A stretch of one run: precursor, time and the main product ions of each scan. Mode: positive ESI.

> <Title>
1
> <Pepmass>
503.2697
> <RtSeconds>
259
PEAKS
mz:161.0956 ab:20
mz:187.1145 ab:15
mz:225.1274 ab:19
mz:229.1577 ab:15
mz:249.1641 ab:15
mz:267.1726 ab:50
mz:268.1774 ab:16
mz:277.1550 ab:14
mz:285.1838 ab:40
mz:295.1699 ab:69
mz:296.1754 ab:14
mz:313.1782 ab:100
mz:314.1844 ab:14
mz:373.2013 ab:19
END

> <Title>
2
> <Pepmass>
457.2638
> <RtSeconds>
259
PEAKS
mz:83.0479 ab:11
mz:107.0864 ab:9
mz:209.0850 ab:10
mz:209.1315 ab:15
mz:237.1277 ab:12
mz:251.1802 ab:57
mz:252.1849 ab:9
mz:269.1917 ab:27
mz:279.1732 ab:81
mz:280.1767 ab:19
mz:297.1843 ab:100
mz:298.1876 ab:25
mz:311.2007 ab:9
mz:357.2034 ab:11
END

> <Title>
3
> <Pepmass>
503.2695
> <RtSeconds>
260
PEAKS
mz:161.0974 ab:24
mz:213.1269 ab:14
mz:225.1263 ab:21
mz:229.1602 ab:14
mz:267.1739 ab:63
mz:277.1584 ab:22
mz:285.1856 ab:30
mz:295.1682 ab:74
mz:296.1743 ab:17
mz:313.1794 ab:100
mz:314.1843 ab:16
mz:331.1923 ab:20
mz:355.1844 ab:15
mz:373.2016 ab:18
END

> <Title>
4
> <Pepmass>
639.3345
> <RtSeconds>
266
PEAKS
mz:83.0479 ab:17
mz:88.0749 ab:100
mz:131.0487 ab:28
mz:267.1741 ab:21
mz:295.1663 ab:42
mz:313.1797 ab:37
mz:314.1809 ab:21
mz:373.2003 ab:64
mz:418.1149 ab:14
mz:517.2692 ab:15
mz:563.2562 ab:14
mz:577.1799 ab:27
mz:578.1926 ab:23
mz:579.1826 ab:15
END

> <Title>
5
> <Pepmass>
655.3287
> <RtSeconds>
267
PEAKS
mz:102.0896 ab:24
mz:105.0326 ab:45
mz:267.1745 ab:22
mz:277.1547 ab:11
mz:285.1858 ab:13
mz:295.1685 ab:33
mz:296.1798 ab:11
mz:313.1812 ab:33
mz:355.1808 ab:15
mz:373.1910 ab:13
mz:537.2429 ab:100
mz:577.2442 ab:11
mz:597.2651 ab:29
mz:598.2672 ab:12
END

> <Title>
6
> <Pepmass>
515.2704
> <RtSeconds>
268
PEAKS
mz:83.0490 ab:100
mz:161.0966 ab:22
mz:225.1274 ab:14
mz:229.1247 ab:14
mz:239.1405 ab:17
mz:267.1736 ab:67
mz:277.1566 ab:17
mz:285.1842 ab:29
mz:295.1695 ab:71
mz:296.1734 ab:26
mz:313.1798 ab:84
mz:314.1829 ab:72
mz:355.1884 ab:17
mz:515.2629 ab:57
END

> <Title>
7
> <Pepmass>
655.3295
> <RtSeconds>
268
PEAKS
mz:105.0334 ab:62
mz:131.0486 ab:21
mz:145.0333 ab:42
mz:177.0950 ab:22
mz:239.1461 ab:21
mz:267.1778 ab:54
mz:295.1641 ab:75
mz:313.1825 ab:44
mz:314.1909 ab:22
mz:355.1887 ab:38
mz:373.2020 ab:27
mz:537.2443 ab:100
mz:597.2644 ab:91
mz:598.2658 ab:55
END

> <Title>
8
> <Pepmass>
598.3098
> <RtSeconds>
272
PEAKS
mz:131.0506 ab:100
mz:132.0528 ab:8
mz:227.1438 ab:5
mz:229.1594 ab:6
mz:255.1383 ab:5
mz:267.1747 ab:10
mz:285.1847 ab:7
mz:295.1695 ab:11
mz:313.1803 ab:21
mz:314.1836 ab:5
mz:373.2008 ab:23
mz:374.2040 ab:6
mz:563.2637 ab:31
mz:564.2664 ab:8
END

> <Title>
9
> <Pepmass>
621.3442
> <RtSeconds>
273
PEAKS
mz:105.0357 ab:29
mz:201.1246 ab:23
mz:267.1746 ab:36
mz:285.1835 ab:20
mz:295.1705 ab:39
mz:313.1790 ab:43
mz:437.1890 ab:31
mz:438.1952 ab:19
mz:503.2653 ab:22
mz:515.2598 ab:42
mz:559.2326 ab:100
mz:560.2277 ab:44
mz:603.2521 ab:19
mz:619.2390 ab:27
END

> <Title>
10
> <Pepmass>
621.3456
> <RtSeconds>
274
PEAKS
mz:83.0470 ab:30
mz:105.0333 ab:21
mz:149.1001 ab:16
mz:239.1395 ab:16
mz:267.1759 ab:27
mz:285.1899 ab:15
mz:295.1665 ab:39
mz:313.1751 ab:35
mz:515.2629 ab:31
mz:559.2285 ab:100
mz:560.2307 ab:50
mz:561.2243 ab:16
mz:603.2515 ab:18
mz:619.2571 ab:36
END

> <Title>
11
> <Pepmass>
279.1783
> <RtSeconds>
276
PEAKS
mz:91.0547 ab:5
mz:105.0710 ab:5
mz:149.0243 ab:27
mz:180.0940 ab:3
mz:195.1172 ab:13
mz:208.1236 ab:3
mz:209.1309 ab:9
mz:221.1327 ab:8
mz:223.1133 ab:5
mz:223.1436 ab:7
mz:233.1332 ab:22
mz:237.1276 ab:7
mz:251.1796 ab:12
mz:279.1756 ab:100
END

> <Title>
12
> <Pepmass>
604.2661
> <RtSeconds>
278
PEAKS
mz:95.0481 ab:5
mz:131.0491 ab:5
mz:132.0520 ab:3
mz:203.0677 ab:7
mz:267.1743 ab:4
mz:313.1769 ab:6
mz:335.1609 ab:16
mz:336.1638 ab:4
mz:395.1820 ab:69
mz:396.1828 ab:19
mz:455.2023 ab:100
mz:456.2060 ab:31
mz:457.2049 ab:5
mz:604.2606 ab:15
END

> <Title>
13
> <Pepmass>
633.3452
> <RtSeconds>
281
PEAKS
mz:83.0477 ab:19
mz:88.0749 ab:21
mz:158.0003 ab:42
mz:159.9974 ab:16
mz:267.1729 ab:52
mz:285.1854 ab:13
mz:295.1700 ab:53
mz:313.1754 ab:42
mz:355.1920 ab:19
mz:373.2039 ab:21
mz:475.2282 ab:55
mz:515.2598 ab:100
mz:516.2635 ab:26
mz:633.3423 ab:14
END

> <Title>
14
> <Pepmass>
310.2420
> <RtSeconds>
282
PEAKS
mz:107.0491 ab:30
mz:149.0600 ab:45
mz:150.0633 ab:3
mz:181.0863 ab:100
mz:182.0887 ab:13
mz:237.1490 ab:20
END

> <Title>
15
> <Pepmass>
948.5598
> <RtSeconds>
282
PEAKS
mz:237.1274 ab:12
mz:269.1180 ab:5
mz:269.1892 ab:6
mz:279.1745 ab:100
mz:280.1777 ab:20
mz:295.1699 ab:12
mz:297.1843 ab:21
mz:313.1799 ab:71
mz:314.1831 ab:12
mz:357.2049 ab:8
mz:379.2240 ab:13
mz:457.2559 ab:14
mz:474.2831 ab:37
mz:475.2795 ab:18
END

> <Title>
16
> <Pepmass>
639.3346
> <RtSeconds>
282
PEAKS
mz:124.0392 ab:100
mz:161.0983 ab:18
mz:225.1279 ab:18
mz:227.1411 ab:25
mz:267.1743 ab:53
mz:268.1771 ab:40
mz:285.1806 ab:51
mz:295.1714 ab:60
mz:313.1796 ab:66
mz:314.1817 ab:27
mz:517.2780 ab:70
mz:518.2795 ab:52
mz:537.2479 ab:26
mz:538.2520 ab:26
END

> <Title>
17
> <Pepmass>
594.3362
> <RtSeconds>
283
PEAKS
mz:161.0965 ab:18
mz:225.1282 ab:16
mz:267.1750 ab:51
mz:277.1587 ab:15
mz:285.1853 ab:31
mz:295.1701 ab:62
mz:296.1730 ab:16
mz:313.1805 ab:66
mz:314.1835 ab:16
mz:355.1907 ab:19
mz:373.2005 ab:20
mz:515.2637 ab:23
mz:517.2797 ab:100
mz:518.2827 ab:25
END

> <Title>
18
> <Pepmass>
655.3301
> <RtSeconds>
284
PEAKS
mz:99.0775 ab:20
mz:105.0326 ab:87
mz:161.0964 ab:13
mz:241.1221 ab:12
mz:267.1767 ab:52
mz:277.1598 ab:14
mz:285.1799 ab:42
mz:295.1660 ab:34
mz:313.1804 ab:60
mz:373.2011 ab:19
mz:537.2493 ab:100
mz:538.2543 ab:14
mz:597.2656 ab:41
mz:599.3024 ab:15
END

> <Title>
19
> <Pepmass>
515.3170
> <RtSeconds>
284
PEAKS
mz:83.0482 ab:18
mz:161.0965 ab:8
mz:211.1109 ab:8
mz:225.1273 ab:10
mz:239.1419 ab:10
mz:249.1651 ab:12
mz:267.1739 ab:41
mz:277.1592 ab:19
mz:285.1840 ab:11
mz:295.1686 ab:100
mz:313.1800 ab:35
mz:355.1893 ab:18
mz:373.2003 ab:7
mz:513.2341 ab:8
END

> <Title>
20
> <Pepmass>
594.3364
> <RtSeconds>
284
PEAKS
mz:161.0968 ab:18
mz:225.1281 ab:14
mz:229.1591 ab:14
mz:267.1750 ab:46
mz:285.1853 ab:29
mz:295.1700 ab:56
mz:313.1805 ab:63
mz:314.1832 ab:15
mz:331.1905 ab:14
mz:355.1905 ab:17
mz:373.2003 ab:19
mz:515.2633 ab:18
mz:517.2803 ab:100
mz:518.2817 ab:24
END

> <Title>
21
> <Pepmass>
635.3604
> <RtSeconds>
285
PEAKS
mz:83.0487 ab:39
mz:149.0978 ab:21
mz:158.0005 ab:22
mz:161.0977 ab:22
mz:267.1725 ab:73
mz:277.1568 ab:24
mz:285.1836 ab:36
mz:295.1672 ab:80
mz:313.1771 ab:90
mz:475.2311 ab:52
mz:476.2346 ab:21
mz:515.2644 ab:100
mz:516.2581 ab:21
mz:517.2741 ab:43
END

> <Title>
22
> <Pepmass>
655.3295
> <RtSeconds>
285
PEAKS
mz:105.0321 ab:91
mz:157.1206 ab:10
mz:161.0950 ab:14
mz:225.1269 ab:11
mz:237.1215 ab:11
mz:251.1417 ab:12
mz:267.1693 ab:15
mz:285.1866 ab:11
mz:295.1684 ab:36
mz:313.1812 ab:41
mz:355.1902 ab:21
mz:537.2443 ab:100
mz:538.2509 ab:20
mz:655.3239 ab:12
END

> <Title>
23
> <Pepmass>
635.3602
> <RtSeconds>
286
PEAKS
mz:83.0491 ab:29
mz:88.0742 ab:25
mz:124.0388 ab:25
mz:159.9976 ab:23
mz:267.1732 ab:64
mz:285.1881 ab:41
mz:295.1696 ab:88
mz:313.1802 ab:68
mz:331.1889 ab:24
mz:355.1874 ab:25
mz:475.2278 ab:76
mz:515.2601 ab:100
mz:516.2666 ab:37
mz:517.2764 ab:75
END

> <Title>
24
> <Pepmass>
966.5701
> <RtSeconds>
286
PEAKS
mz:267.1743 ab:5
mz:295.1692 ab:22
mz:296.1727 ab:5
mz:313.1801 ab:100
mz:314.1831 ab:21
mz:397.2366 ab:3
mz:475.2669 ab:14
mz:476.2707 ab:4
mz:492.2945 ab:5
END

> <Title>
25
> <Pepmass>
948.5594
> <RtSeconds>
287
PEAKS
mz:237.1276 ab:12
mz:269.1158 ab:4
mz:269.1895 ab:6
mz:279.1742 ab:100
mz:280.1777 ab:19
mz:295.1685 ab:12
mz:297.1842 ab:21
mz:313.1795 ab:68
mz:314.1830 ab:14
mz:357.2050 ab:8
mz:379.2252 ab:15
mz:457.2567 ab:15
mz:474.2830 ab:40
mz:475.2769 ab:19
END

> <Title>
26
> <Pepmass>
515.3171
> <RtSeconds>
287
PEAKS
mz:83.0494 ab:18
mz:225.1266 ab:11
mz:257.1890 ab:11
mz:267.1741 ab:39
mz:277.1565 ab:26
mz:279.1729 ab:12
mz:285.1845 ab:22
mz:295.1679 ab:100
mz:313.1794 ab:55
mz:331.1892 ab:11
mz:337.1796 ab:12
mz:355.1872 ab:19
mz:373.2026 ab:14
mz:513.2216 ab:15
END

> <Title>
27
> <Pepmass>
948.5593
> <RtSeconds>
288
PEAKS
mz:237.1277 ab:12
mz:269.1161 ab:5
mz:269.1901 ab:5
mz:279.1746 ab:100
mz:280.1775 ab:20
mz:295.1685 ab:10
mz:297.1850 ab:20
mz:313.1800 ab:66
mz:314.1836 ab:13
mz:357.2050 ab:8
mz:379.2267 ab:14
mz:457.2578 ab:15
mz:474.2829 ab:39
mz:475.2795 ab:18
END

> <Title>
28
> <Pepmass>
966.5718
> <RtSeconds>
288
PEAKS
mz:267.1739 ab:5
mz:295.1687 ab:21
mz:296.1724 ab:5
mz:313.1801 ab:100
mz:314.1831 ab:22
mz:355.1892 ab:3
mz:475.2674 ab:14
mz:476.2716 ab:4
mz:492.2957 ab:5
END

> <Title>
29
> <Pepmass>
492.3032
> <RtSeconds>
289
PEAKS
mz:267.1748 ab:6
mz:277.1581 ab:3
mz:295.1699 ab:20
mz:296.1725 ab:5
mz:313.1823 ab:100
mz:314.1839 ab:19
mz:475.2688 ab:5
END

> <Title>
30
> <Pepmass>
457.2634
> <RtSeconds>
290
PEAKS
mz:83.0486 ab:13
mz:197.0968 ab:14
mz:209.1339 ab:14
mz:223.1133 ab:18
mz:237.1289 ab:29
mz:251.1802 ab:13
mz:267.1740 ab:15
mz:279.1727 ab:100
mz:280.1762 ab:26
mz:295.1685 ab:21
mz:296.1721 ab:11
mz:297.1814 ab:21
mz:379.2216 ab:27
mz:457.2586 ab:48
END

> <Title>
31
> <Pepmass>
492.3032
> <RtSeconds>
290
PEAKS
mz:267.1748 ab:7
mz:277.1579 ab:3
mz:295.1700 ab:20
mz:296.1728 ab:4
mz:313.1826 ab:100
mz:314.1837 ab:19
mz:475.2683 ab:5
END

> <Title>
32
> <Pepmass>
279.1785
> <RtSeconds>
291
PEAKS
mz:105.0696 ab:7
mz:117.0690 ab:4
mz:149.0231 ab:13
mz:194.1105 ab:4
mz:195.1165 ab:11
mz:207.1144 ab:4
mz:209.1313 ab:8
mz:221.1311 ab:7
mz:223.1094 ab:5
mz:223.1486 ab:7
mz:233.1337 ab:11
mz:237.1294 ab:7
mz:251.1791 ab:6
mz:279.1747 ab:100
END

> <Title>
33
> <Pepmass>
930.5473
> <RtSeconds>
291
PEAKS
mz:237.1274 ab:11
mz:269.1172 ab:4
mz:269.1899 ab:5
mz:279.1748 ab:100
mz:280.1774 ab:21
mz:297.1844 ab:22
mz:298.1879 ab:4
mz:339.1928 ab:4
mz:357.2051 ab:10
mz:379.2248 ab:14
mz:457.2572 ab:17
mz:458.2597 ab:4
mz:474.2839 ab:45
mz:475.2855 ab:14
END

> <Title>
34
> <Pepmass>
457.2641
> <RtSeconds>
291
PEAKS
mz:83.0491 ab:10
mz:197.0954 ab:15
mz:237.1275 ab:28
mz:251.1418 ab:13
mz:251.1771 ab:8
mz:267.1781 ab:10
mz:269.1879 ab:9
mz:279.1748 ab:100
mz:280.1788 ab:14
mz:295.1653 ab:23
mz:296.1685 ab:8
mz:297.1832 ab:19
mz:379.2215 ab:18
mz:441.3227 ab:8
END

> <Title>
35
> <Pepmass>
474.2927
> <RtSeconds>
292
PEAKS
mz:83.0487 ab:5
mz:195.1170 ab:4
mz:197.0967 ab:4
mz:209.1328 ab:3
mz:237.1282 ab:11
mz:251.1795 ab:6
mz:269.1170 ab:4
mz:269.1905 ab:6
mz:279.1764 ab:100
mz:280.1787 ab:18
mz:297.1852 ab:18
mz:298.1880 ab:4
mz:379.2262 ab:10
mz:457.2580 ab:6
END

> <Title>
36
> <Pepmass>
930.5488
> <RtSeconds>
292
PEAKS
mz:237.1280 ab:11
mz:269.1178 ab:5
mz:269.1898 ab:6
mz:279.1749 ab:100
mz:280.1776 ab:21
mz:297.1848 ab:21
mz:298.1880 ab:5
mz:339.1947 ab:4
mz:357.2043 ab:8
mz:379.2260 ab:14
mz:457.2571 ab:16
mz:458.2611 ab:5
mz:474.2836 ab:49
mz:475.2865 ab:13
END

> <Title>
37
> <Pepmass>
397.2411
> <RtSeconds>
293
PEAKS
mz:139.1128 ab:10
mz:177.0922 ab:14
mz:211.1084 ab:11
mz:225.1267 ab:14
mz:229.0851 ab:85
mz:229.1183 ab:13
mz:253.1191 ab:11
mz:254.1326 ab:10
mz:267.1687 ab:13
mz:295.1687 ab:56
mz:296.1716 ab:18
mz:313.1795 ab:100
mz:314.1831 ab:22
mz:379.2322 ab:10
END

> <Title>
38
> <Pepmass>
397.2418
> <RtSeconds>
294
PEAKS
mz:211.1116 ab:12
mz:225.1265 ab:12
mz:229.0857 ab:44
mz:230.0887 ab:11
mz:237.1382 ab:10
mz:239.1060 ab:9
mz:253.1223 ab:12
mz:267.1735 ab:27
mz:271.1642 ab:12
mz:277.1587 ab:20
mz:295.1692 ab:71
mz:296.1776 ab:14
mz:313.1794 ab:100
mz:314.1808 ab:20
END

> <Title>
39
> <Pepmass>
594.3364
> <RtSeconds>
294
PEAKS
mz:161.0967 ab:21
mz:267.1751 ab:55
mz:277.1587 ab:18
mz:285.1856 ab:34
mz:295.1698 ab:65
mz:296.1729 ab:17
mz:313.1805 ab:72
mz:314.1834 ab:19
mz:331.1904 ab:17
mz:355.1906 ab:19
mz:373.2007 ab:20
mz:515.2634 ab:20
mz:517.2805 ab:100
mz:518.2817 ab:22
END

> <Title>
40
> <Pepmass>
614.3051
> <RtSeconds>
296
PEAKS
mz:105.0336 ab:73
mz:161.0962 ab:18
mz:239.1436 ab:15
mz:267.1747 ab:49
mz:277.1590 ab:17
mz:285.1851 ab:30
mz:295.1696 ab:58
mz:313.1806 ab:62
mz:355.1897 ab:18
mz:373.2003 ab:19
mz:475.2329 ab:86
mz:476.2355 ab:21
mz:537.2484 ab:100
mz:538.2510 ab:27
END

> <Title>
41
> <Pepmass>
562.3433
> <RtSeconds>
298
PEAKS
mz:88.0754 ab:100
mz:89.0795 ab:8
mz:131.0488 ab:6
mz:157.0648 ab:14
mz:239.1759 ab:3
mz:267.1730 ab:14
mz:277.1573 ab:5
mz:295.1690 ab:31
mz:313.1775 ab:16
mz:562.3383 ab:5
END

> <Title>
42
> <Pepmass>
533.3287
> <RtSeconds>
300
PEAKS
mz:135.0809 ab:8
mz:189.0899 ab:8
mz:235.1435 ab:8
mz:237.1269 ab:12
mz:267.1734 ab:32
mz:268.1793 ab:18
mz:277.1590 ab:13
mz:278.1577 ab:9
mz:295.1681 ab:100
mz:296.1744 ab:22
mz:313.1786 ab:49
mz:314.1859 ab:15
mz:355.1975 ab:9
mz:533.3227 ab:94
END

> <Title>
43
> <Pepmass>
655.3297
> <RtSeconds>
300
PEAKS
mz:105.0336 ab:38
mz:157.1211 ab:21
mz:197.1353 ab:22
mz:215.1477 ab:18
mz:253.1570 ab:26
mz:267.1722 ab:46
mz:285.1885 ab:28
mz:295.1667 ab:38
mz:313.1813 ab:59
mz:373.2068 ab:26
mz:475.2290 ab:77
mz:537.2497 ab:100
mz:539.2617 ab:22
mz:655.3202 ab:20
END

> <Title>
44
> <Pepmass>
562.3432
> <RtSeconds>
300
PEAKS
mz:88.0752 ab:100
mz:89.0801 ab:4
mz:157.0641 ab:6
mz:267.1742 ab:10
mz:295.1678 ab:15
mz:296.1725 ab:3
mz:313.1819 ab:13
mz:497.2452 ab:3
END

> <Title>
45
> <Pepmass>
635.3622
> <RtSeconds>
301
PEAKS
mz:124.0403 ab:18
mz:125.0063 ab:20
mz:161.0981 ab:13
mz:227.1411 ab:12
mz:249.1645 ab:15
mz:257.1523 ab:15
mz:267.1738 ab:64
mz:277.1583 ab:13
mz:285.1836 ab:31
mz:295.1702 ab:49
mz:313.1813 ab:58
mz:355.1826 ab:16
mz:373.2047 ab:15
mz:517.2788 ab:100
END

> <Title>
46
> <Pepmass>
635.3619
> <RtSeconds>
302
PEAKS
mz:124.0410 ab:20
mz:257.1547 ab:17
mz:257.1950 ab:14
mz:267.1730 ab:54
mz:277.1593 ab:18
mz:285.1863 ab:25
mz:295.1664 ab:62
mz:313.1792 ab:67
mz:331.1850 ab:16
mz:355.1921 ab:20
mz:373.2008 ab:20
mz:475.2338 ab:19
mz:517.2778 ab:100
mz:518.2856 ab:16
END

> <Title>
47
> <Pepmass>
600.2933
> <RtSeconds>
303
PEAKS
mz:105.0331 ab:11
mz:267.1758 ab:5
mz:269.1888 ab:8
mz:279.1736 ab:9
mz:295.1695 ab:7
mz:297.1843 ab:20
mz:298.1866 ab:8
mz:313.1789 ab:6
mz:357.2038 ab:12
mz:437.1933 ab:7
mz:539.2603 ab:100
mz:540.2615 ab:35
mz:541.2673 ab:7
mz:600.2860 ab:13
END

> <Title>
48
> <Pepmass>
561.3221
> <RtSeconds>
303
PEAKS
mz:88.0759 ab:100
mz:89.0781 ab:9
mz:97.0635 ab:8
mz:131.0492 ab:19
mz:157.0641 ab:19
mz:225.1264 ab:11
mz:255.1471 ab:9
mz:265.1520 ab:9
mz:267.1763 ab:24
mz:295.1689 ab:43
mz:311.1691 ab:24
mz:313.1814 ab:35
mz:431.2044 ab:42
mz:485.2437 ab:12
END

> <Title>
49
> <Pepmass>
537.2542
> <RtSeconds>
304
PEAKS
mz:105.0326 ab:15
mz:131.0495 ab:4
mz:225.1279 ab:3
mz:249.1659 ab:3
mz:267.1742 ab:12
mz:277.1585 ab:4
mz:285.1818 ab:4
mz:295.1684 ab:20
mz:296.1737 ab:4
mz:313.1800 ab:100
mz:314.1830 ab:23
mz:355.1879 ab:4
mz:521.2491 ab:4
mz:537.2477 ab:5
END

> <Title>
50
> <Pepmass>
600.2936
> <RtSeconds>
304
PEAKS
mz:105.0329 ab:26
mz:199.1115 ab:11
mz:213.1274 ab:8
mz:217.1218 ab:15
mz:227.1435 ab:9
mz:269.1896 ab:16
mz:279.1738 ab:21
mz:297.1840 ab:41
mz:298.1887 ab:14
mz:357.2049 ab:22
mz:358.2084 ab:9
mz:539.2595 ab:100
mz:540.2625 ab:32
mz:600.2871 ab:12
END

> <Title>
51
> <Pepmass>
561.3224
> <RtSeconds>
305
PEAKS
mz:88.0747 ab:92
mz:131.0484 ab:30
mz:157.0654 ab:20
mz:231.0985 ab:16
mz:255.1385 ab:19
mz:267.1740 ab:65
mz:283.1602 ab:16
mz:295.1645 ab:100
mz:296.1724 ab:18
mz:311.1672 ab:21
mz:313.1810 ab:73
mz:329.1743 ab:26
mz:431.2055 ab:62
mz:485.2504 ab:25
END

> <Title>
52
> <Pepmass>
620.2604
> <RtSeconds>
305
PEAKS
mz:105.0335 ab:27
mz:267.1749 ab:12
mz:277.1577 ab:5
mz:285.1849 ab:6
mz:295.1682 ab:14
mz:311.1629 ab:7
mz:313.1798 ab:9
mz:437.1917 ab:9
mz:497.2118 ab:15
mz:537.2487 ab:5
mz:559.2286 ab:100
mz:560.2310 ab:38
mz:561.2344 ab:8
mz:620.2554 ab:16
END

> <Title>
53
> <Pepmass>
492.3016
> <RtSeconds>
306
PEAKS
mz:225.1265 ab:3
mz:267.1745 ab:8
mz:277.1570 ab:4
mz:285.1865 ab:3
mz:295.1695 ab:23
mz:296.1733 ab:7
mz:313.1795 ab:100
mz:314.1826 ab:26
mz:475.2696 ab:5
END

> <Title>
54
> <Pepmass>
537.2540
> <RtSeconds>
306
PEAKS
mz:105.0329 ab:16
mz:131.0492 ab:5
mz:225.1283 ab:5
mz:267.1735 ab:10
mz:277.1586 ab:5
mz:285.1850 ab:5
mz:295.1691 ab:21
mz:296.1700 ab:4
mz:313.1793 ab:100
mz:314.1820 ab:21
mz:355.1873 ab:4
END

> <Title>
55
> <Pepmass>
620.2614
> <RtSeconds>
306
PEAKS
mz:105.0331 ab:32
mz:157.0665 ab:6
mz:267.1740 ab:12
mz:295.1685 ab:12
mz:311.1642 ab:10
mz:313.1797 ab:9
mz:437.1927 ab:7
mz:475.2306 ab:7
mz:497.2130 ab:14
mz:537.2475 ab:7
mz:559.2285 ab:100
mz:560.2319 ab:40
mz:561.2327 ab:8
mz:620.2531 ab:14
END

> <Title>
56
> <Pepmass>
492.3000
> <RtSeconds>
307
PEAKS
mz:267.1744 ab:9
mz:277.1580 ab:3
mz:295.1685 ab:23
mz:296.1728 ab:6
mz:313.1798 ab:100
mz:314.1838 ab:24
mz:475.2652 ab:4
END

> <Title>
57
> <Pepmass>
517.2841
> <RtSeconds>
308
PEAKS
mz:225.1293 ab:4
mz:237.1273 ab:6
mz:239.1072 ab:3
mz:249.1652 ab:5
mz:253.1213 ab:3
mz:267.1741 ab:16
mz:277.1585 ab:21
mz:295.1693 ab:100
mz:313.1798 ab:24
mz:327.1972 ab:3
mz:337.1822 ab:18
mz:355.1882 ab:15
mz:383.2226 ab:4
mz:415.2098 ab:4
END

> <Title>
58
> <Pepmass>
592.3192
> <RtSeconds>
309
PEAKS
mz:83.0487 ab:41
mz:267.1746 ab:82
mz:277.1583 ab:25
mz:285.1848 ab:41
mz:295.1693 ab:94
mz:313.1801 ab:100
mz:331.1902 ab:23
mz:355.1893 ab:34
mz:373.2000 ab:33
mz:475.2320 ab:93
mz:476.2349 ab:28
mz:515.2626 ab:97
mz:516.2664 ab:31
mz:517.2773 ab:57
END

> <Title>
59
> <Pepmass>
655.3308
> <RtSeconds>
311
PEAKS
mz:105.0334 ab:73
mz:161.1010 ab:17
mz:225.1311 ab:16
mz:229.1597 ab:15
mz:239.1405 ab:14
mz:267.1736 ab:53
mz:277.1602 ab:13
mz:285.1867 ab:19
mz:295.1679 ab:59
mz:313.1785 ab:55
mz:355.1901 ab:20
mz:373.1977 ab:24
mz:475.2327 ab:100
mz:537.2458 ab:98
END

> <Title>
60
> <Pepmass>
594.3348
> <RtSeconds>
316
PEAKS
mz:225.1276 ab:21
mz:267.1749 ab:75
mz:277.1585 ab:18
mz:285.1850 ab:40
mz:295.1695 ab:79
mz:296.1720 ab:21
mz:313.1796 ab:89
mz:314.1826 ab:18
mz:331.1896 ab:23
mz:355.1903 ab:29
mz:373.2007 ab:29
mz:475.2314 ab:23
mz:517.2785 ab:100
mz:518.2814 ab:34
END

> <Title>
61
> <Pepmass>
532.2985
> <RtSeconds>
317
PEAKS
mz:225.1278 ab:5
mz:237.1280 ab:6
mz:249.1648 ab:6
mz:253.1224 ab:5
mz:267.1750 ab:20
mz:277.1593 ab:20
mz:295.1710 ab:100
mz:296.1731 ab:18
mz:313.1806 ab:22
mz:314.1823 ab:5
mz:337.1805 ab:17
mz:355.1908 ab:20
mz:356.1932 ab:5
mz:395.2221 ab:6
END

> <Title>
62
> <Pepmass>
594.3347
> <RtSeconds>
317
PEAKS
mz:225.1277 ab:20
mz:229.1583 ab:20
mz:249.1635 ab:20
mz:267.1743 ab:76
mz:277.1576 ab:21
mz:285.1849 ab:42
mz:295.1690 ab:89
mz:313.1798 ab:96
mz:314.1828 ab:21
mz:331.1882 ab:23
mz:355.1903 ab:29
mz:373.1994 ab:29
mz:517.2784 ab:100
mz:518.2801 ab:32
END

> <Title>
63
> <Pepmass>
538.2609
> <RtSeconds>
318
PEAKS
mz:105.0328 ab:24
mz:131.0492 ab:6
mz:267.1741 ab:21
mz:277.1606 ab:7
mz:295.1689 ab:26
mz:296.1735 ab:6
mz:313.1804 ab:100
mz:314.1834 ab:22
mz:349.1780 ab:9
mz:377.1699 ab:20
mz:437.1929 ab:69
mz:438.1949 ab:17
mz:477.2257 ab:25
mz:478.2270 ab:8
END

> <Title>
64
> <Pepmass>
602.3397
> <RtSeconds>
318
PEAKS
mz:88.0751 ab:100
mz:89.0772 ab:8
mz:95.0481 ab:9
mz:161.0958 ab:4
mz:267.1753 ab:7
mz:295.1697 ab:14
mz:296.1756 ab:4
mz:313.1810 ab:11
mz:355.1880 ab:3
mz:373.1999 ab:3
mz:475.2328 ab:8
mz:527.2659 ab:8
mz:540.2611 ab:13
mz:541.2628 ab:4
END

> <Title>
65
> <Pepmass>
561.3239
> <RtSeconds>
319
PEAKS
mz:131.0498 ab:18
mz:157.0727 ab:12
mz:159.0824 ab:15
mz:213.1014 ab:11
mz:249.1626 ab:12
mz:250.1629 ab:10
mz:267.1789 ab:37
mz:277.1592 ab:25
mz:278.1646 ab:10
mz:295.1706 ab:100
mz:313.1772 ab:83
mz:355.1836 ab:21
mz:417.2279 ab:10
mz:561.3241 ab:58
END

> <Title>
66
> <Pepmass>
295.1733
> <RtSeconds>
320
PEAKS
mz:107.0858 ab:6
mz:161.0595 ab:13
mz:183.1176 ab:7
mz:201.0912 ab:12
mz:207.1165 ab:8
mz:211.1129 ab:7
mz:213.0938 ab:7
mz:225.0923 ab:6
mz:239.1074 ab:7
mz:249.1645 ab:7
mz:253.1208 ab:9
mz:267.1776 ab:9
mz:277.1558 ab:13
mz:295.1699 ab:100
END

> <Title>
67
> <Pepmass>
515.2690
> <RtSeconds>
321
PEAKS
mz:83.0500 ab:6
mz:237.1283 ab:9
mz:249.1692 ab:6
mz:253.1232 ab:6
mz:267.1731 ab:19
mz:277.1573 ab:23
mz:295.1693 ab:100
mz:296.1715 ab:16
mz:313.1809 ab:38
mz:314.1861 ab:6
mz:327.1962 ab:5
mz:337.1779 ab:16
mz:355.1899 ab:14
mz:356.1946 ab:5
END

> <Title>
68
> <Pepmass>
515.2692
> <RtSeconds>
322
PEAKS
mz:161.0585 ab:7
mz:237.1278 ab:8
mz:239.1080 ab:6
mz:253.1250 ab:7
mz:267.1740 ab:16
mz:277.1582 ab:25
mz:278.1629 ab:8
mz:295.1693 ab:100
mz:296.1712 ab:27
mz:313.1798 ab:35
mz:314.1800 ab:6
mz:337.1822 ab:20
mz:355.1902 ab:19
mz:377.2104 ab:8
END

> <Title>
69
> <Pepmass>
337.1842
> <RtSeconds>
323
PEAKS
mz:117.0889 ab:5
mz:125.0564 ab:8
mz:151.1002 ab:7
mz:182.0987 ab:5
mz:193.0964 ab:8
mz:207.1150 ab:11
mz:221.1202 ab:5
mz:235.1064 ab:6
mz:249.1631 ab:22
mz:253.2273 ab:17
mz:267.1769 ab:8
mz:277.1593 ab:100
mz:278.1605 ab:6
mz:295.1634 ab:23
END

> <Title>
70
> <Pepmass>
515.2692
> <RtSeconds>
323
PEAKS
mz:83.0480 ab:5
mz:237.1288 ab:8
mz:253.1210 ab:6
mz:267.1747 ab:14
mz:277.1586 ab:26
mz:278.1635 ab:5
mz:295.1688 ab:100
mz:296.1724 ab:22
mz:313.1803 ab:29
mz:314.1791 ab:7
mz:337.1792 ab:19
mz:355.1896 ab:14
mz:356.1976 ab:5
mz:515.2640 ab:5
END

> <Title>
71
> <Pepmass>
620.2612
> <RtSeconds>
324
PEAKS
mz:105.0333 ab:21
mz:109.0641 ab:4
mz:267.1743 ab:9
mz:295.1690 ab:15
mz:296.1712 ab:4
mz:313.1777 ab:11
mz:355.1878 ab:4
mz:437.1931 ab:8
mz:475.2262 ab:6
mz:497.2129 ab:15
mz:537.2458 ab:7
mz:559.2285 ab:100
mz:560.2315 ab:35
mz:561.2343 ab:6
END

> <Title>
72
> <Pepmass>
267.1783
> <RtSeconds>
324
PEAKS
mz:143.0865 ab:78
mz:155.0880 ab:63
mz:159.0778 ab:63
mz:173.0935 ab:80
mz:185.0945 ab:53
mz:188.1189 ab:50
mz:207.1214 ab:56
mz:210.1464 ab:46
mz:211.1464 ab:41
mz:225.1264 ab:100
mz:226.1277 ab:38
mz:239.1832 ab:61
mz:251.1888 ab:88
mz:252.1495 ab:37
END

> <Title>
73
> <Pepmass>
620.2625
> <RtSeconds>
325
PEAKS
mz:105.0339 ab:22
mz:267.1733 ab:13
mz:285.1827 ab:5
mz:295.1692 ab:16
mz:313.1807 ab:9
mz:355.1935 ab:5
mz:437.1912 ab:6
mz:475.2299 ab:6
mz:497.2123 ab:14
mz:498.2185 ab:5
mz:537.2455 ab:9
mz:559.2282 ab:100
mz:560.2305 ab:36
mz:561.2328 ab:9
END

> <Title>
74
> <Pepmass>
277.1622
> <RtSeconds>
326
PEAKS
mz:91.0536 ab:16
mz:105.0697 ab:12
mz:117.0704 ab:34
mz:149.0211 ab:6
mz:155.0817 ab:6
mz:185.0425 ab:5
mz:191.0849 ab:18
mz:206.1082 ab:10
mz:216.9367 ab:5
mz:218.1278 ab:7
mz:233.1319 ab:100
mz:234.1409 ab:6
mz:259.1417 ab:7
mz:277.1598 ab:74
END

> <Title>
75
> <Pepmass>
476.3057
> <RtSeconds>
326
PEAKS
mz:195.1174 ab:5
mz:197.0953 ab:5
mz:223.1114 ab:4
mz:237.1291 ab:12
mz:251.1776 ab:7
mz:269.1901 ab:8
mz:279.1750 ab:100
mz:280.1778 ab:23
mz:297.1840 ab:33
mz:298.1864 ab:6
mz:339.1951 ab:4
mz:381.2434 ab:5
mz:459.2709 ab:5
mz:476.3001 ab:4
END

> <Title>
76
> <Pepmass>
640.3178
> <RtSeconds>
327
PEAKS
mz:103.0550 ab:7
mz:124.0400 ab:11
mz:126.0546 ab:5
mz:131.0493 ab:100
mz:132.0517 ab:6
mz:267.1751 ab:15
mz:285.1847 ab:5
mz:295.1699 ab:19
mz:313.1795 ab:15
mz:355.1902 ab:5
mz:373.1982 ab:4
mz:475.2333 ab:15
mz:563.2634 ab:27
mz:564.2706 ab:9
END

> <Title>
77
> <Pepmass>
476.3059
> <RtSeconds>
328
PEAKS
mz:195.1169 ab:4
mz:197.0975 ab:3
mz:223.1143 ab:3
mz:237.1277 ab:12
mz:251.1803 ab:9
mz:255.1380 ab:3
mz:269.1910 ab:6
mz:279.1746 ab:100
mz:280.1775 ab:22
mz:297.1848 ab:24
mz:298.1883 ab:7
mz:339.1929 ab:4
mz:381.2408 ab:4
mz:459.2703 ab:4
END

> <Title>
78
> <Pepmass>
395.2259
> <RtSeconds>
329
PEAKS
mz:83.0489 ab:100
mz:84.0520 ab:10
mz:99.1202 ab:8
mz:195.1261 ab:9
mz:225.1228 ab:11
mz:229.0856 ab:19
mz:236.1685 ab:7
mz:249.1631 ab:15
mz:267.1173 ab:9
mz:267.1761 ab:10
mz:277.1626 ab:13
mz:295.1690 ab:33
mz:313.1848 ab:8
mz:377.3318 ab:8
END

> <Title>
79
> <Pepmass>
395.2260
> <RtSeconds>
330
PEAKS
mz:83.0503 ab:100
mz:83.1123 ab:11
mz:195.1233 ab:27
mz:225.1258 ab:14
mz:235.1112 ab:14
mz:249.1644 ab:23
mz:267.1757 ab:30
mz:277.2062 ab:11
mz:283.1826 ab:13
mz:295.1587 ab:30
mz:313.1829 ab:19
mz:377.3298 ab:54
mz:378.2179 ab:19
mz:395.2264 ab:37
END

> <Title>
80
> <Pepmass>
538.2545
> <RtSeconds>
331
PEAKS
mz:267.1748 ab:7
mz:295.1693 ab:9
mz:296.1700 ab:6
mz:327.1937 ab:6
mz:349.1778 ab:9
mz:377.1718 ab:30
mz:378.1734 ab:7
mz:395.1826 ab:7
mz:437.1932 ab:100
mz:438.1961 ab:27
mz:439.1984 ab:6
mz:477.2243 ab:40
mz:478.2295 ab:12
mz:538.2487 ab:73
END

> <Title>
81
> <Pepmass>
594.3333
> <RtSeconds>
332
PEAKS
mz:229.1583 ab:23
mz:249.1630 ab:21
mz:253.1594 ab:20
mz:267.1750 ab:81
mz:277.1588 ab:23
mz:285.1821 ab:43
mz:295.1702 ab:86
mz:313.1806 ab:100
mz:314.1813 ab:21
mz:355.1904 ab:28
mz:373.1994 ab:34
mz:475.2340 ab:58
mz:517.2798 ab:83
mz:537.2457 ab:58
END

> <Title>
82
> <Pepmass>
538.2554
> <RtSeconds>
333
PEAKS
mz:267.1750 ab:9
mz:295.1709 ab:7
mz:296.1715 ab:6
mz:297.1760 ab:8
mz:327.1946 ab:5
mz:349.1768 ab:10
mz:377.1725 ab:28
mz:378.1742 ab:6
mz:395.1798 ab:5
mz:437.1929 ab:100
mz:438.1966 ab:28
mz:477.2230 ab:40
mz:478.2283 ab:12
mz:538.2484 ab:69
END

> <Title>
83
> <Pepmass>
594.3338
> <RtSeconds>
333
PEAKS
mz:225.1270 ab:37
mz:267.1752 ab:91
mz:268.1815 ab:23
mz:285.1833 ab:42
mz:295.1688 ab:80
mz:313.1789 ab:100
mz:314.1815 ab:24
mz:331.1893 ab:29
mz:355.1894 ab:34
mz:475.2290 ab:69
mz:476.2397 ab:25
mz:517.2774 ab:90
mz:518.2774 ab:26
mz:537.2444 ab:54
END

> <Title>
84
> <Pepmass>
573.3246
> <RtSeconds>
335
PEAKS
mz:143.0882 ab:4
mz:189.0919 ab:3
mz:199.1156 ab:3
mz:201.0919 ab:3
mz:221.1361 ab:4
mz:267.1752 ab:7
mz:277.1587 ab:18
mz:293.1447 ab:3
mz:295.1717 ab:35
mz:296.1776 ab:5
mz:313.1770 ab:6
mz:337.1791 ab:7
mz:355.1911 ab:12
mz:573.3176 ab:100
END

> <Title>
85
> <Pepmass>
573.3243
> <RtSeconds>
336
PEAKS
mz:157.0655 ab:5
mz:237.1298 ab:6
mz:239.1718 ab:5
mz:267.1740 ab:10
mz:268.1818 ab:4
mz:273.1091 ab:4
mz:277.1582 ab:15
mz:278.1569 ab:3
mz:295.1702 ab:53
mz:296.1717 ab:7
mz:313.1769 ab:8
mz:337.1804 ab:11
mz:355.1879 ab:7
mz:573.3167 ab:100
END

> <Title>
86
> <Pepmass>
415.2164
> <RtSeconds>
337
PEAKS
mz:159.0834 ab:9
mz:207.1194 ab:18
mz:225.1233 ab:24
mz:249.1634 ab:22
mz:253.1178 ab:7
mz:267.1743 ab:22
mz:277.1591 ab:67
mz:278.1597 ab:18
mz:295.1696 ab:100
mz:296.1715 ab:18
mz:313.1784 ab:71
mz:314.1801 ab:7
mz:337.1772 ab:28
mz:355.1932 ab:29
END

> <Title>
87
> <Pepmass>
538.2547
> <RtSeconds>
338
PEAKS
mz:267.1734 ab:8
mz:269.1898 ab:12
mz:279.1724 ab:9
mz:295.1700 ab:10
mz:297.1831 ab:21
mz:298.1866 ab:8
mz:315.1945 ab:11
mz:349.1759 ab:12
mz:377.1720 ab:30
mz:437.1924 ab:100
mz:438.1948 ab:24
mz:477.2228 ab:38
mz:478.2259 ab:12
mz:538.2469 ab:67
END

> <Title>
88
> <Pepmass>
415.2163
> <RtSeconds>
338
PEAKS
mz:207.1143 ab:13
mz:211.1137 ab:16
mz:225.1108 ab:65
mz:267.1765 ab:27
mz:268.1839 ab:12
mz:277.1577 ab:77
mz:295.1689 ab:100
mz:296.1733 ab:35
mz:313.1779 ab:87
mz:337.1804 ab:46
mz:338.1827 ab:15
mz:355.1872 ab:45
mz:356.1871 ab:15
mz:415.2159 ab:13
END

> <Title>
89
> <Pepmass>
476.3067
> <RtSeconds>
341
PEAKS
mz:195.1170 ab:4
mz:197.0969 ab:4
mz:209.1343 ab:4
mz:223.1126 ab:4
mz:237.1277 ab:12
mz:251.1798 ab:8
mz:269.1903 ab:7
mz:279.1748 ab:100
mz:280.1771 ab:25
mz:297.1849 ab:28
mz:298.1878 ab:7
mz:339.1947 ab:4
mz:381.2408 ab:5
mz:459.2723 ab:6
END

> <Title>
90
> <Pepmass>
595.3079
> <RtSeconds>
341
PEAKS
mz:131.0479 ab:26
mz:253.1567 ab:19
mz:267.1725 ab:65
mz:268.1770 ab:19
mz:277.1608 ab:20
mz:285.1859 ab:28
mz:295.1701 ab:100
mz:296.1714 ab:30
mz:313.1796 ab:83
mz:314.1830 ab:24
mz:373.1988 ab:25
mz:437.1974 ab:19
mz:517.2721 ab:47
mz:537.2425 ab:85
END

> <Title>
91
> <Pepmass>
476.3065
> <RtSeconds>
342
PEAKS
mz:195.1182 ab:4
mz:197.0967 ab:4
mz:209.1321 ab:4
mz:237.1269 ab:11
mz:251.1793 ab:8
mz:269.1899 ab:5
mz:279.1747 ab:100
mz:280.1781 ab:25
mz:297.1851 ab:30
mz:298.1866 ab:6
mz:339.1939 ab:4
mz:357.2040 ab:4
mz:381.2404 ab:5
mz:459.2727 ab:6
END

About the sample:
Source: Euphorbia abdelkuri
MS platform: Maxis II q-TOF
Preparation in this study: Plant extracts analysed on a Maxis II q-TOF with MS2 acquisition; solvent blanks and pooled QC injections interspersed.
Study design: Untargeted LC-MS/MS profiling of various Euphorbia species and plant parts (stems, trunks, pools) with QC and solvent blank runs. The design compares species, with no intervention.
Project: Various plant parts
